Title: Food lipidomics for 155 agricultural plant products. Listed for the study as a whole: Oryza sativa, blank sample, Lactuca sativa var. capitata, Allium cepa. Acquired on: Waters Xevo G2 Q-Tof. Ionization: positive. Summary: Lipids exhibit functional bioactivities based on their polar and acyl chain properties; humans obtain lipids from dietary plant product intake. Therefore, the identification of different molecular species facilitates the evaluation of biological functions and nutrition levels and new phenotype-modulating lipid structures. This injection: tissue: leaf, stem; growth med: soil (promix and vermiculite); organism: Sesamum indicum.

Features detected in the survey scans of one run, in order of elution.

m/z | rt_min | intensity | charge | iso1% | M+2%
892.553 | 9.79 | 4.4e2 | - | - | -
982.878 | 9.80 | 7.5e2 | - | - | -
1021.739 | 9.80 | 4.5e2 | - | - | -
1020.768 | 9.81 | 4.0e2 | - | - | -
784.561 | 9.81 | 3.7e2 | - | - | -
907.872 | 9.81 | 3.4e2 | - | - | -
155.121 | 9.81 | 3.0e2 | - | - | -
1061.918 | 9.82 | 1.4e3 | - | - | -
1111.725 | 9.82 | 6.7e2 | - | - | -
906.844 | 9.82 | 5.4e2 | - | - | -
887.083 | 9.82 | 3.4e2 | - | - | -
973.909 | 9.82 | 3.1e2 | - | - | -
945.872 | 9.82 | 2.8e2 | - | - | -
933.870 | 9.83 | 8.0e2 | - | - | -
1110.735 | 9.83 | 5.8e2 | - | - | -
806.784 | 9.84 | 4.7e2 | - | - | -
688.488 | 9.84 | 3.0e2 | - | - | -
713.978 | 9.84 | 2.9e2 | - | - | -
151.120 | 9.84 | 2.7e2 | - | - | -
279.158 | 9.85 | 4.6e2 | - | - | -
427.371 | 9.85 | 3.6e2 | - | - | -
170.129 | 9.85 | 1.1e3 | - | - | -
149.929 | 9.85 | 9.5e2 | - | - | -
169.133 | 9.85 | 7.8e2 | - | - | -
147.934 | 9.85 | 7.6e2 | - | - | -
807.800 | 9.85 | 4.6e2 | - | - | -
171.144 | 9.85 | 4.3e2 | - | - | -
806.815 | 9.85 | 4.1e2 | - | - | -
409.384 | 9.85 | 3.9e2 | - | - | -
716.508 | 9.85 | 2.8e2 | - | - | -
846.810 | 9.86 | 3.2e2 | - | - | -
391.282 | 9.86 | 1.2e3 | - | - | -
147.930 | 9.86 | 9.7e2 | - | - | -
129.107 | 9.86 | 4.4e2 | - | - | -
758.572 | 9.87 | 7.8e2 | 1 | 38 | -
151.124 | 9.87 | 4.4e2 | - | - | -
241.198 | 9.87 | 4.0e2 | - | - | -
970.873 | 9.87 | 3.7e2 | - | - | -
429.371 | 9.87 | 3.6e2 | - | - | -
1428.974 | 9.87 | 3.5e2 | - | - | -
